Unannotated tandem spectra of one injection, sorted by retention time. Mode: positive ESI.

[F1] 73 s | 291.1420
291.1422 (100), 289.0877 (29), 120.0808 (20), 231.0832 (15), 273.0950 (13), 289.1291 (10), 261.0558 (8), 130.0845 (7), 174.0222 (7), 201.0821 (7), 188.0747 (6), 215.0861 (6), 132.0799 (5), 113.0708 (5), 116.0696 (5), 157.0830 (4), 84.0427 (4), 258.1260 (4)

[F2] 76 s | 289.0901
289.0883 (100), 231.0840 (28), 84.0801 (19), 273.0962 (14), 112.0748 (10), 86.0943 (8), 197.0516 (7), 175.1193 (6), 233.0886 (6), 230.1011 (5), 271.1734 (5), 199.0924 (5), 188.0825 (5), 132.0705 (5)

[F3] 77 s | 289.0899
289.0893 (100), 231.0851 (38), 273.0931 (9), 84.0448 (7), 271.1148 (5), 232.0879 (5), 162.0877 (4), 86.0944 (4), 190.9983 (4), 110.0689 (4), 229.1054 (4), 233.0953 (4), 131.0826 (4), 123.0476 (4), 74.0592 (3), 132.1006 (3), 183.0967 (3), 181.9900 (3), 172.0780 (3), 120.0713 (3), 144.1004 (3), 170.0590 (3), 151.0810 (3), 112.0804 (3)

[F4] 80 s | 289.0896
289.0886 (100), 231.0830 (34), 273.0935 (4), 84.0799 (3), 130.0874 (3), 126.0553 (2), 86.0975 (2), 140.0698 (2), 146.0780 (2), 116.0710 (2), 127.0043 (2), 110.0700 (2), 200.0695 (2), 274.1016 (2), 173.0506 (2), 173.0784 (2), 271.1162 (2), 115.0504 (2), 143.1176 (2), 98.0959 (2), 188.0681 (2), 125.0701 (2), 132.0983 (2), 273.0515 (1), 84.0448 (1), 98.0627 (1), 128.0702 (1), 181.0490 (1)

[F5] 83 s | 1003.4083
143.0703 (100), 221.1019 (63), 203.0915 (52), 185.0809 (24), 279.1423 (22), 97.0283 (12), 113.0589 (12), 145.0482 (11), 383.1561 (11), 144.0725 (10), 163.0585 (9), 204.0934 (9), 127.0389 (6), 325.1118 (6), 155.0695 (5), 222.1069 (5), 173.0799 (5), 161.0795 (4), 179.0942 (4)

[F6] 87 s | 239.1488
89.0594 (100), 195.1480 (47), 133.0850 (20), 84.0817 (15), 193.1341 (10), 150.1273 (8), 237.1615 (6), 163.0845 (6), 120.0786 (6), 80.0473 (5), 110.0774 (5), 96.0805 (5), 194.1352 (5), 196.1472 (5), 177.1079 (5), 124.0373 (4), 107.0495 (4), 124.0798 (4)

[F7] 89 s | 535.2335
297.0924 (100), 261.1302 (14), 298.0952 (11)

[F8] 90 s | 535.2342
297.0921 (100), 261.1316 (17), 298.0954 (12)

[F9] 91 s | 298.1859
136.0619 (100), 164.0923 (92), 229.1049 (19), 165.0959 (11), 86.0959 (7), 165.0495 (6), 149.0386 (5), 110.0698 (5), 277.0900 (5), 137.0669 (4), 133.0860 (4)

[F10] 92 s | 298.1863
136.0623 (100), 164.0935 (71), 165.0970 (10), 137.0627 (10), 195.0599 (8), 103.0381 (7), 209.0730 (7), 207.0445 (5), 84.0831 (5)

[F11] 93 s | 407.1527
407.1521 (100), 347.1283 (5), 120.0812 (3), 287.1460 (3), 389.1415 (3), 136.0757 (2), 390.1522 (2), 213.0677 (2), 84.0794 (2), 166.0862 (2), 327.1353 (1), 405.1347 (1), 239.0602 (1), 291.0819 (1), 168.0789 (1), 113.0678 (1)

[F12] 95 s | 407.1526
407.1523 (100), 389.1445 (8), 347.1320 (7), 166.0861 (4), 213.0710 (3), 136.0759 (3), 287.1518 (2), 120.0796 (2), 132.0996 (1), 217.0746 (1), 327.1390 (1), 195.0555 (1), 390.1488 (1), 348.1412 (1), 197.1288 (1), 238.1470 (1), 165.0725 (1), 97.0278 (1), 182.0802 (1)

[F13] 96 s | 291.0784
289.0896 (100), 231.0838 (46), 243.1487 (10), 177.0428 (8), 159.0316 (6), 115.0051 (6), 232.0854 (5), 133.0182 (4)

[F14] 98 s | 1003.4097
143.0703 (100), 203.0913 (37), 221.1025 (33), 185.0822 (14), 279.1443 (9), 145.0487 (8), 163.0600 (7), 325.1147 (6), 161.0817 (6), 383.1570 (6), 127.0390 (5), 144.0728 (5), 97.0268 (5), 85.0298 (4), 441.1972 (4)

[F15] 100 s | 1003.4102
143.0702 (100), 203.0919 (69), 221.1030 (51), 185.0806 (27), 279.1422 (13), 97.0287 (13), 144.0731 (12), 163.0591 (10), 441.1924 (8), 145.0497 (8), 85.0286 (7), 325.1140 (6), 161.0820 (6), 127.0414 (6), 204.0945 (5), 701.2827 (5)

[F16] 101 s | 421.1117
421.1119 (100), 327.1422 (5), 239.0871 (5), 151.0358 (3), 166.0890 (2), 84.0809 (2), 201.1226 (2), 341.1149 (2), 140.0688 (2), 86.0976 (2), 136.0754 (1), 288.1212 (1), 419.1485 (1), 195.0599 (1), 150.0907 (1), 325.1241 (1), 189.0826 (1), 178.0862 (1), 243.1163 (1), 277.1498 (1), 131.0031 (1)

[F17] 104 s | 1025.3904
1025.3922 (100), 203.0907 (5), 143.0710 (2), 701.2918 (2), 622.0212 (2)

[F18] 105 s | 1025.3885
1025.3879 (100), 701.2778 (3), 702.3022 (3), 712.7472 (3), 203.0872 (2)

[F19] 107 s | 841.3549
143.0708 (100), 203.0907 (66), 185.0813 (46), 221.1012 (41), 113.0604 (21), 127.0377 (20), 279.1435 (19), 145.0494 (18), 163.0595 (16), 97.0263 (16), 186.0848 (14), 85.0268 (14), 155.0678 (11), 139.0747 (8), 144.0762 (8), 701.2886 (7), 131.0667 (7), 602.7128 (6), 99.0439 (5), 222.1031 (5)

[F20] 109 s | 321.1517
303.1413 (100), 321.1505 (39), 319.1346 (26), 304.1457 (17), 129.1020 (6), 131.0816 (5), 120.0822 (4), 159.0291 (4)

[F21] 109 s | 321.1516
303.1419 (100), 319.1364 (22), 321.1516 (22), 304.1400 (7), 120.0820 (6), 84.0800 (5)

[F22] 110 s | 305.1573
305.1570 (100), 303.1375 (28), 107.0490 (16), 110.0698 (8), 84.0799 (7), 165.0567 (6)

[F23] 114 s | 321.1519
303.1414 (100), 321.1519 (23), 304.1446 (12), 319.1367 (7)

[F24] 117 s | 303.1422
303.1412 (100), 107.0492 (15), 164.0739 (8), 133.1020 (7), 84.0816 (7), 136.0768 (6), 101.0593 (6), 231.0844 (5), 177.0531 (5), 112.1118 (5), 114.0645 (5), 129.1028 (5), 257.1143 (5), 132.0885 (5)

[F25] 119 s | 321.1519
303.1413 (100), 321.1512 (25), 304.1447 (11)

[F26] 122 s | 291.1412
291.1414 (100), 188.0711 (16), 136.0746 (14), 146.0604 (9), 128.0698 (5), 107.0511 (5), 119.0496 (5), 91.0555 (4), 120.0810 (4), 259.1176 (4), 273.1226 (3), 217.1041 (3), 121.0621 (3), 233.0116 (3), 215.0585 (3)

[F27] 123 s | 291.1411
291.1407 (100), 188.0701 (18), 136.0756 (12), 146.0592 (11), 120.0816 (8), 91.0554 (7), 119.0480 (7), 259.1154 (6), 128.0706 (5), 217.1061 (4), 159.0909 (4), 98.0593 (3), 170.0607 (3), 118.0658 (3), 107.0494 (3), 88.0422 (3), 132.0827 (3), 140.0688 (3), 174.0566 (3), 100.0768 (3), 144.0819 (3), 70.0659 (3), 136.0505 (3)

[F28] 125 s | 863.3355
863.3334 (100), 143.0692 (7), 465.1626 (6), 203.0900 (6), 550.2007 (4), 365.1060 (4), 301.0900 (3)

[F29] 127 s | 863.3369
863.3384 (100), 143.0690 (6), 465.1565 (6), 239.1218 (3), 325.1135 (3)

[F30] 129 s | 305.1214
303.1419 (100), 217.1054 (69), 305.1192 (45), 164.0725 (11), 231.0836 (10), 273.0909 (8), 247.1162 (7), 218.0834 (6), 130.0848 (6), 195.0894 (6), 84.0797 (5), 140.1069 (5), 167.0771 (5), 218.1211 (4)

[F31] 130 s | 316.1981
87.0440 (100), 259.1161 (96), 303.1460 (60), 86.0970 (43), 112.0763 (33), 217.1307 (30), 84.0804 (29), 89.0561 (28), 188.0746 (27), 171.1159 (26), 107.0845 (24), 129.1000 (24), 161.1314 (23)

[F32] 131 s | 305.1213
303.1402 (100), 305.1215 (71), 217.1044 (59), 231.0823 (13), 247.1150 (9), 130.0855 (8), 110.0744 (6), 156.0749 (6), 136.0744 (6), 273.0952 (6), 218.1042 (5), 187.0675 (5), 185.0753 (5)

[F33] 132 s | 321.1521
303.1417 (100), 321.1511 (27), 319.1360 (22), 304.1442 (12), 259.1143 (5)

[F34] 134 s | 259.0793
170.0606 (100), 259.0788 (22), 142.0638 (12), 188.0696 (9), 146.0578 (9), 140.0677 (8), 115.0563 (6), 211.0938 (6), 132.0813 (6), 140.0487 (5), 130.9995 (5)

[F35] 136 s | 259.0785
170.0594 (100), 142.0644 (28), 259.0797 (14), 188.0724 (12), 140.0667 (9), 140.0484 (6), 130.0630 (5), 144.0815 (5), 145.0750 (5), 160.0744 (4)

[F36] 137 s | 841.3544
143.0698 (100), 203.0931 (42), 185.0796 (39), 221.1022 (21), 167.0683 (16), 161.0804 (13), 401.1578 (11), 279.1427 (10), 101.0595 (9), 223.0967 (9), 127.0387 (9), 97.0286 (8), 186.0834 (8), 85.0288 (8), 243.1231 (7), 144.0738 (6), 261.1363 (6), 225.1104 (6), 179.0940 (5), 163.0611 (5), 204.0975 (5), 155.0699 (5), 113.0607 (4), 644.0073 (4)

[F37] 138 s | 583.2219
583.2197 (100), 558.0164 (11), 389.1442 (8), 363.1018 (5)

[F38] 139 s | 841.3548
143.0698 (100), 203.0925 (51), 161.0820 (32), 185.0789 (22), 221.1008 (19), 144.0734 (16), 119.0698 (14), 97.0280 (13), 223.0975 (12), 279.1435 (9), 101.0598 (7), 167.0714 (7), 243.1242 (7), 261.1341 (7), 179.0918 (6), 222.1046 (6), 173.0784 (5), 111.0457 (5), 127.0743 (5), 128.0431 (5), 644.0156 (5), 262.1376 (5), 85.0297 (5), 99.0422 (4), 117.0527 (4)

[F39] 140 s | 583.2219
583.2215 (100), 558.0124 (19), 403.1563 (7), 407.1587 (6), 565.2126 (4), 389.1369 (4), 359.0978 (4)

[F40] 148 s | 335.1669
335.1677 (100), 317.1188 (12), 197.0224 (9), 243.1172 (8), 70.0654 (5), 209.0027 (5), 319.1212 (5), 188.0741 (5), 259.1155 (4), 275.1144 (4), 223.1433 (4)

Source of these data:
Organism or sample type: Homo sapiens
Instrument: maXis
Study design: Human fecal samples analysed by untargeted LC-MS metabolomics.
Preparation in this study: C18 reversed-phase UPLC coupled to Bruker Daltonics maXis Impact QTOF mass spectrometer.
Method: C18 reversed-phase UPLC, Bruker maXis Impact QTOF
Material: feces
Title: ONR - Human- QTOF
